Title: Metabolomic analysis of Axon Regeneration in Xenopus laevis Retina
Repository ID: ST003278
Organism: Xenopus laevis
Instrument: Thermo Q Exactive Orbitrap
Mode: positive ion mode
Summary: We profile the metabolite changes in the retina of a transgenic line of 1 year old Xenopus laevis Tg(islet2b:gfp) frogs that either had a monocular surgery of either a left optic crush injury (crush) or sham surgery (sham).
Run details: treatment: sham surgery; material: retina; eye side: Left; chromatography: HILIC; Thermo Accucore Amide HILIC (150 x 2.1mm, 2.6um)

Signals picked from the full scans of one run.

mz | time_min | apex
226.9508 | 14.08 | 1.8e5
576.4089 | 14.08 | 1.8e5
95.0606 | 14.08 | 1.8e5
240.1798 | 14.08 | 1.8e5
349.1821 | 14.08 | 1.8e5
537.3382 | 14.08 | 1.7e5
97.0763 | 14.08 | 1.7e5
532.3828 | 14.08 | 1.7e5
270.2783 | 14.08 | 1.7e5
87.0920 | 14.08 | 1.6e5
581.3642 | 14.08 | 1.6e5
685.3903 | 14.08 | 1.6e5
136.1118 | 14.08 | 1.6e5
193.1331 | 14.08 | 1.6e5
318.2782 | 14.08 | 1.5e5
296.2423 | 14.08 | 1.5e5
368.3511 | 14.08 | 1.5e5
100.1123 | 14.08 | 1.5e5
182.1899 | 14.08 | 1.4e5
81.0452 | 14.08 | 1.4e5
105.0424 | 14.16 | 1.4e6
113.1074 | 14.18 | 1.6e6
332.3302 | 14.18 | 1.5e6
352.1814 | 14.18 | 1.4e6
146.1172 | 14.18 | 1.3e6
279.0926 | 14.18 | 9.7e5
256.2991 | 14.18 | 9.2e5
273.1664 | 14.18 | 9.2e5
203.1750 | 14.18 | 8.5e5
132.1017 | 14.18 | 8.0e5
167.1539 | 14.18 | 7.9e5
300.3252 | 14.18 | 6.6e5
118.1226 | 14.18 | 6.4e5
263.0882 | 14.18 | 5.9e5
324.1502 | 14.18 | 5.8e5
353.1443 | 14.18 | 5.6e5
125.1072 | 14.18 | 5.1e5
155.1441 | 14.18 | 5.0e5
217.1042 | 14.18 | 4.9e5
144.9818 | 14.18 | 4.7e5
83.0607 | 14.18 | 3.8e5
139.1227 | 14.18 | 2.7e5
160.1329 | 14.18 | 2.4e5
116.1070 | 14.18 | 2.4e5
119.1179 | 14.18 | 2.2e5
226.9509 | 14.18 | 1.9e5
255.1560 | 14.18 | 1.8e5
150.1274 | 14.18 | 1.8e5
346.3095 | 14.18 | 1.8e5
576.4090 | 14.18 | 1.8e5
215.1249 | 14.18 | 1.6e5
141.1383 | 14.18 | 1.6e5
193.1332 | 14.18 | 1.4e5
205.1906 | 14.18 | 1.4e5
298.3096 | 14.20 | 1.8e6
83.0608 | 14.20 | 1.7e6
304.2990 | 14.20 | 1.2e6
282.3147 | 14.20 | 1.1e6
79.9902 | 14.20 | 1.1e6
111.0918 | 14.20 | 9.4e5
102.1280 | 14.20 | 8.3e5
313.1976 | 14.20 | 4.3e5
296.2940 | 14.20 | 4.1e5
360.3614 | 14.20 | 3.8e5
277.1133 | 14.20 | 3.5e5
261.1302 | 14.20 | 3.3e5
95.0607 | 14.20 | 2.9e5
153.1383 | 14.20 | 2.8e5
305.1562 | 14.20 | 2.8e5
130.1589 | 14.20 | 2.6e5
342.3357 | 14.20 | 2.5e5
196.2055 | 14.20 | 2.4e5
337.1454 | 14.20 | 2.4e5
597.3383 | 14.20 | 2.3e5
537.3385 | 14.20 | 2.3e5
106.0458 | 14.20 | 2.3e5
100.1123 | 14.20 | 2.2e5
312.2888 | 14.20 | 2.2e5
87.0921 | 14.20 | 2.1e5
331.2081 | 14.20 | 2.1e5
641.3645 | 14.20 | 2.1e5
553.3122 | 14.20 | 1.9e5
620.4352 | 14.20 | 1.9e5
493.3123 | 14.20 | 1.9e5
97.0763 | 14.20 | 1.9e5
685.3905 | 14.20 | 1.8e5
371.0913 | 14.20 | 1.8e5
532.3830 | 14.20 | 1.8e5
81.0452 | 14.20 | 1.7e5
349.1823 | 14.20 | 1.7e5
625.3906 | 14.20 | 1.7e5
581.3645 | 14.20 | 1.6e5
664.4610 | 14.20 | 1.6e5
182.1899 | 14.20 | 1.4e5
368.3513 | 14.20 | 1.4e5
74.0969 | 14.25 | 4.5e5
88.1125 | 14.30 | 1.6e6
113.1074 | 14.30 | 1.5e6
111.0917 | 14.30 | 7.0e5
79.9902 | 14.30 | 4.0e5
104.1089 | 14.30 | 2.4e5
95.0607 | 14.30 | 2.3e5
97.0763 | 14.30 | 1.7e5
113.1074 | 14.35 | 1.9e6
279.0925 | 14.35 | 7.4e5
132.1017 | 14.35 | 5.8e5
125.1072 | 14.35 | 3.9e5
155.1441 | 14.35 | 3.5e5
353.1847 | 14.35 | 2.4e5
119.1178 | 14.35 | 1.5e5
256.2992 | 14.44 | 2.0e6
118.1227 | 14.44 | 1.9e6
75.1004 | 14.44 | 1.8e6
273.1665 | 14.44 | 1.8e6
125.1073 | 14.44 | 1.8e6
324.1504 | 14.44 | 1.6e6
300.3253 | 14.44 | 1.6e6
97.0764 | 14.44 | 1.5e6
83.0609 | 14.44 | 1.4e6
263.0883 | 14.44 | 1.4e6
155.1442 | 14.44 | 1.2e6
353.1444 | 14.44 | 1.2e6
217.1042 | 14.44 | 1.1e6
144.9819 | 14.44 | 1.1e6
104.1090 | 14.44 | 1.0e6
100.1124 | 14.44 | 9.9e5
95.0607 | 14.44 | 9.4e5
139.1227 | 14.44 | 8.4e5
360.3614 | 14.44 | 8.1e5
296.2940 | 14.44 | 8.1e5
313.1977 | 14.44 | 7.9e5
130.1589 | 14.44 | 7.9e5
116.1071 | 14.44 | 7.6e5
153.1383 | 14.44 | 6.9e5
277.1134 | 14.44 | 6.6e5
104.1095 | 14.44 | 6.2e5
305.1563 | 14.44 | 6.2e5
119.1179 | 14.44 | 6.1e5
160.1329 | 14.44 | 6.0e5
141.1383 | 14.44 | 5.9e5
261.1303 | 14.44 | 5.6e5
123.0791 | 14.44 | 5.6e5
196.2056 | 14.44 | 5.6e5
641.3646 | 14.44 | 5.4e5
215.1250 | 14.44 | 5.3e5
331.2082 | 14.44 | 5.3e5
342.3358 | 14.44 | 5.0e5
150.1275 | 14.44 | 5.0e5
193.1332 | 14.44 | 4.8e5
597.3385 | 14.44 | 4.7e5
108.0810 | 14.44 | 4.5e5
240.1799 | 14.44 | 4.4e5
346.3095 | 14.44 | 4.4e5
182.1900 | 14.44 | 4.4e5
81.0453 | 14.44 | 4.4e5
205.1907 | 14.44 | 4.3e5
620.4354 | 14.44 | 4.3e5
337.1455 | 14.44 | 4.2e5
114.1278 | 14.44 | 4.1e5
553.3124 | 14.44 | 4.0e5
349.1824 | 14.44 | 4.0e5
255.1560 | 14.44 | 3.9e5
532.3830 | 14.44 | 3.9e5
226.9509 | 14.44 | 3.9e5
576.4094 | 14.44 | 3.9e5
312.2889 | 14.44 | 3.8e5
493.3123 | 14.44 | 3.7e5
685.3909 | 14.44 | 3.7e5
94.0655 | 14.44 | 3.7e5
101.1077 | 14.44 | 3.5e5
127.1229 | 14.44 | 3.5e5
664.4615 | 14.44 | 3.5e5
270.2785 | 14.44 | 3.4e5
371.0913 | 14.44 | 3.4e5
296.2424 | 14.44 | 3.3e5
106.0653 | 14.44 | 3.3e5
537.3385 | 14.44 | 3.3e5
389.1767 | 14.44 | 3.1e5
368.3513 | 14.44 | 3.1e5
104.0786 | 14.44 | 3.1e5
308.2423 | 14.44 | 3.0e5
136.1119 | 14.44 | 2.9e5
729.4166 | 14.44 | 2.8e5
122.0964 | 14.44 | 2.8e5
340.3203 | 14.44 | 2.8e5
318.2915 | 14.44 | 2.8e5
118.0863 | 14.44 | 2.7e5
74.0719 | 14.44 | 2.7e5
280.2992 | 14.44 | 2.7e5
318.2784 | 14.44 | 2.6e5
112.0952 | 14.44 | 2.6e5
581.3647 | 14.44 | 2.5e5
488.3569 | 14.44 | 2.5e5
708.4875 | 14.44 | 2.5e5
314.3043 | 14.44 | 2.4e5
336.2735 | 14.44 | 2.4e5
391.1922 | 14.44 | 2.4e5
302.2835 | 14.44 | 2.4e5
202.1797 | 14.44 | 2.4e5
183.1620 | 14.44 | 2.4e5
104.1101 | 14.44 | 2.3e5
625.3907 | 14.44 | 2.3e5
188.1641 | 14.44 | 2.3e5
141.1019 | 14.44 | 2.3e5
509.2862 | 14.44 | 2.2e5
71.0736 | 14.44 | 2.2e5
387.0861 | 14.44 | 2.2e5
365.1564 | 14.44 | 2.2e5
120.0808 | 14.44 | 2.2e5
393.2085 | 14.44 | 2.1e5
172.1693 | 14.44 | 2.1e5
254.2835 | 14.44 | 2.1e5
144.1381 | 14.44 | 2.1e5
414.3356 | 14.44 | 2.1e5
388.2531 | 14.44 | 2.0e5
330.3146 | 14.44 | 2.0e5
453.2085 | 14.44 | 2.0e5
344.2270 | 14.44 | 2.0e5
143.1177 | 14.44 | 2.0e5
129.1385 | 14.44 | 2.0e5
212.1487 | 14.44 | 2.0e5
174.1486 | 14.44 | 2.0e5
158.1537 | 14.44 | 1.9e5
90.9770 | 14.44 | 1.9e5
409.1822 | 14.44 | 1.9e5
405.0522 | 14.44 | 1.9e5
222.1695 | 14.44 | 1.8e5
114.0663 | 14.44 | 1.8e5
116.1435 | 14.44 | 1.8e5
495.0893 | 14.44 | 1.8e5
437.2346 | 14.44 | 1.8e5
449.2861 | 14.44 | 1.7e5
104.1032 | 14.44 | 1.7e5
326.3772 | 14.44 | 1.7e5
186.1850 | 14.44 | 1.6e5
375.1612 | 14.44 | 1.6e5
432.2792 | 14.44 | 1.6e5
272.2940 | 14.44 | 1.6e5
773.4428 | 14.44 | 1.5e5
321.1302 | 14.44 | 1.5e5
479.0944 | 14.44 | 1.5e5
669.4165 | 14.44 | 1.5e5
251.1848 | 14.44 | 1.5e5
126.1277 | 14.44 | 1.5e5
104.1107 | 14.44 | 1.5e5
250.2007 | 14.44 | 1.5e5
90.0918 | 14.44 | 1.5e5
158.9637 | 14.44 | 1.5e5
233.0781 | 14.44 | 1.5e5
164.1431 | 14.44 | 1.5e5
301.0744 | 14.44 | 1.5e5
233.2008 | 14.44 | 1.5e5
228.2681 | 14.44 | 1.5e5
221.1855 | 14.44 | 1.5e5
207.2063 | 14.44 | 1.5e5
106.0865 | 14.44 | 1.4e5
169.1696 | 14.44 | 1.4e5
214.2161 | 14.44 | 1.4e5
193.1809 | 14.44 | 1.4e5
472.3621 | 14.44 | 1.4e5
497.2344 | 14.44 | 1.4e5
242.2473 | 14.44 | 1.4e5
294.9383 | 14.44 | 1.4e5
79.9902 | 14.46 | 5.2e5
102.0915 | 14.55 | 1.1e6
167.1540 | 14.62 | 2.0e6
203.1751 | 14.62 | 1.9e6
75.1004 | 14.62 | 1.9e6
256.2993 | 14.62 | 1.9e6
273.1666 | 14.62 | 1.8e6
97.0764 | 14.62 | 1.7e6
118.1227 | 14.62 | 1.6e6
300.3255 | 14.62 | 1.6e6
125.1073 | 14.62 | 1.4e6
324.1505 | 14.62 | 1.3e6
95.0608 | 14.62 | 1.3e6
263.0884 | 14.62 | 1.3e6
79.9903 | 14.62 | 1.2e6
353.1446 | 14.62 | 1.2e6
217.1043 | 14.62 | 1.1e6
155.1443 | 14.62 | 9.9e5
103.0950 | 14.62 | 9.4e5
144.9819 | 14.62 | 8.5e5
100.1124 | 14.62 | 8.3e5
313.1978 | 14.62 | 7.6e5
360.3616 | 14.62 | 7.6e5
114.1108 | 14.62 | 6.7e5
105.1043 | 14.62 | 6.6e5
139.1228 | 14.62 | 6.6e5
296.2942 | 14.62 | 6.5e5
305.1564 | 14.62 | 6.3e5
130.1590 | 14.62 | 6.3e5
160.1330 | 14.62 | 6.2e5
153.1384 | 14.62 | 6.1e5
116.1071 | 14.62 | 6.1e5
277.1135 | 14.62 | 6.0e5
261.1304 | 14.62 | 5.8e5
89.1159 | 14.62 | 5.6e5
196.2057 | 14.62 | 5.6e5
597.3388 | 14.62 | 5.5e5
641.3650 | 14.62 | 5.2e5
342.3359 | 14.62 | 5.1e5
123.0791 | 14.62 | 5.0e5
493.3127 | 14.62 | 4.9e5
685.3912 | 14.62 | 4.9e5
331.2084 | 14.62 | 4.9e5
81.0453 | 14.62 | 4.7e5
141.1384 | 14.62 | 4.5e5
101.1077 | 14.62 | 4.4e5
553.3126 | 14.62 | 4.4e5
119.1180 | 14.62 | 4.2e5
576.4095 | 14.62 | 4.1e5
620.4357 | 14.62 | 4.1e5
94.0655 | 14.62 | 4.1e5
108.0810 | 14.62 | 3.8e5
106.0459 | 14.62 | 3.8e5
193.1333 | 14.62 | 3.8e5
581.3650 | 14.62 | 3.7e5
532.3833 | 14.62 | 3.7e5
337.1457 | 14.62 | 3.6e5
312.2890 | 14.62 | 3.6e5
349.1826 | 14.62 | 3.6e5
346.3097 | 14.62 | 3.6e5
150.1275 | 14.62 | 3.5e5
537.3387 | 14.62 | 3.5e5
729.4173 | 14.62 | 3.3e5
182.1901 | 14.62 | 3.2e5
215.1250 | 14.62 | 3.2e5
226.9510 | 14.62 | 3.2e5
106.0653 | 14.62 | 3.1e5
625.3913 | 14.62 | 3.1e5
270.2785 | 14.62 | 3.1e5
371.0915 | 14.62 | 3.0e5
114.1278 | 14.62 | 3.0e5
255.1561 | 14.62 | 3.0e5
318.2915 | 14.62 | 3.0e5
368.3516 | 14.62 | 2.9e5
664.4617 | 14.62 | 2.8e5
365.1565 | 14.62 | 2.8e5
136.1120 | 14.62 | 2.7e5
127.1230 | 14.62 | 2.7e5
389.1768 | 14.62 | 2.7e5
318.2785 | 14.62 | 2.7e5
254.2838 | 14.62 | 2.7e5
409.1825 | 14.62 | 2.7e5
188.1642 | 14.62 | 2.6e5
393.2086 | 14.62 | 2.6e5
449.2865 | 14.62 | 2.5e5
240.1801 | 14.62 | 2.4e5
122.0965 | 14.62 | 2.4e5
488.3572 | 14.62 | 2.4e5
174.1486 | 14.62 | 2.4e5
86.0981 | 14.62 | 2.4e5
509.2866 | 14.62 | 2.4e5
71.0736 | 14.62 | 2.4e5
314.3046 | 14.62 | 2.3e5
344.2272 | 14.62 | 2.3e5
74.0719 | 14.62 | 2.3e5
193.1810 | 14.62 | 2.3e5
391.1925 | 14.62 | 2.3e5
280.2994 | 14.62 | 2.2e5
129.1386 | 14.62 | 2.2e5
205.1907 | 14.62 | 2.2e5
308.2425 | 14.62 | 2.1e5
708.4880 | 14.62 | 2.1e5
330.3147 | 14.62 | 2.1e5
202.1798 | 14.62 | 1.9e5
302.2836 | 14.62 | 1.9e5
453.2086 | 14.62 | 1.8e5
158.1537 | 14.62 | 1.8e5
340.3203 | 14.62 | 1.8e5
296.2426 | 14.62 | 1.8e5
348.3253 | 14.62 | 1.8e5
141.1020 | 14.62 | 1.7e5
326.3774 | 14.62 | 1.7e5
228.2683 | 14.62 | 1.7e5
116.1435 | 14.62 | 1.7e5
328.3203 | 14.62 | 1.6e5
773.4437 | 14.62 | 1.6e5
90.0918 | 14.62 | 1.6e5
172.1693 | 14.62 | 1.6e5
669.4172 | 14.62 | 1.6e5
388.2531 | 14.62 | 1.5e5
200.2006 | 14.62 | 1.5e5
321.1304 | 14.62 | 1.5e5
109.0762 | 14.62 | 1.5e5
479.0948 | 14.62 | 1.5e5
106.0865 | 14.62 | 1.5e5
143.1177 | 14.62 | 1.5e5
336.2736 | 14.62 | 1.5e5
251.1848 | 14.62 | 1.4e5
272.2942 | 14.62 | 1.4e5
155.1540 | 14.62 | 1.4e5
405.0524 | 14.62 | 1.4e5
212.1489 | 14.62 | 1.4e5
631.2998 | 14.62 | 1.4e5
169.1697 | 14.62 | 1.4e5
414.3357 | 14.62 | 1.4e5
268.2112 | 14.62 | 1.4e5
74.0968 | 14.65 | 3.8e5
